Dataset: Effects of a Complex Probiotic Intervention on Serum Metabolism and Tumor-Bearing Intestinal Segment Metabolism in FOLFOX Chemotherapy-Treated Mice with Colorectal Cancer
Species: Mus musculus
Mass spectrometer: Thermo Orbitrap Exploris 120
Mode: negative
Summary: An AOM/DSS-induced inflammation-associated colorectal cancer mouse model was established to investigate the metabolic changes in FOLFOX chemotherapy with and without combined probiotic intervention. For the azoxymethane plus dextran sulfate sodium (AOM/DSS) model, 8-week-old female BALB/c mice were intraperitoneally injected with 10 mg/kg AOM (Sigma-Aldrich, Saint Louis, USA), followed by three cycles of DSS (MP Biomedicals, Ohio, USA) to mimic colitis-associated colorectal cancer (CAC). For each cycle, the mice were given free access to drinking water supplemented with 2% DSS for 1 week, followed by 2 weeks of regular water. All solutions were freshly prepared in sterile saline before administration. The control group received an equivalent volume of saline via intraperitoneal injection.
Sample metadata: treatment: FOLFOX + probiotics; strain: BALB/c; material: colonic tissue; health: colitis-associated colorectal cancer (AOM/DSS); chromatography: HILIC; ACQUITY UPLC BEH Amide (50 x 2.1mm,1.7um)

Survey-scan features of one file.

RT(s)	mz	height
109	983.524	3.1e5
109	226.082	2.7e5
109	484.279	2.7e5
109	943.502	2.5e5
109	632.251	2.4e5
109	258.054	2.1e5
109	642.274	1.9e5
109	959.476	1.7e5
109	275.022	1.6e5
109	350.057	1.6e5
109	965.531	1.5e5
109	626.301	1.3e5
109	270.108	1.3e5
109	112.003	1.2e5
109	423.153	1.1e5
109	233.154	9.6e4
109	87.020	9.0e4
109	146.045	7.9e4
109	110.024	7.8e4
109	248.034	7.7e4
110	450.297	6.3e5
110	596.285	4.7e5
110	599.259	4.6e5
110	142.025	4.4e5
110	488.089	4.0e5
110	615.233	3.6e5
110	179.032	3.1e5
110	386.075	2.4e5
110	612.259	2.4e5
110	572.241	1.8e5
110	190.017	1.7e5
110	429.060	1.5e5
110	182.988	1.2e5
110	148.040	1.1e5
110	206.020	1.1e5
110	305.055	8.6e4
110	273.065	8.3e4
110	112.040	8.3e4
110	180.077	8.2e4
110	380.027	7.8e4
110	219.007	7.0e4
111	392.032	2.1e5
111	939.518	1.8e5
111	781.499	1.7e5
111	234.975	1.6e5
111	942.490	1.5e5
111	856.506	1.5e5
111	227.201	1.5e5
111	227.066	1.3e5
111	250.144	1.2e5
111	272.033	1.1e5
111	123.056	7.8e4
111	395.032	7.7e4
111	138.987	6.1e4
111	494.240	5.4e5
111	838.557	2.7e5
111	158.060	2.5e5
111	832.507	1.9e5
111	610.369	1.8e5
111	614.330	1.4e5
111	143.020	9.0e4
111	275.044	8.2e4
111	100.029	8.0e4
111	164.035	6.5e4
112	434.266	6.2e5
112	606.375	5.4e5
112	588.314	5.1e5
112	777.574	3.5e5
112	609.350	3.1e5
112	233.029	2.9e5
112	367.098	1.7e5
112	946.518	1.4e5
112	919.501	1.2e5
112	242.175	8.3e4
112	200.049	7.7e4
112	329.247	6.3e4
113	670.327	6.8e5
113	152.023	6.6e5
113	108.020	6.4e5
113	534.354	6.1e5
113	686.301	4.7e5
113	250.950	3.6e5
113	779.588	3.4e5
113	666.358	2.9e5
113	251.976	2.4e5
113	422.266	2.2e5
113	95.025	2.0e5
113	261.090	1.7e5
113	309.014	1.6e5
113	682.328	1.4e5
113	669.332	1.1e5
113	142.050	8.4e4
113	183.027	7.3e4
113	664.378	6.0e5
113	109.040	3.6e5
113	508.339	3.3e5
113	106.041	2.8e5
113	88.004	2.8e5
113	831.499	2.0e5
113	782.499	1.1e5
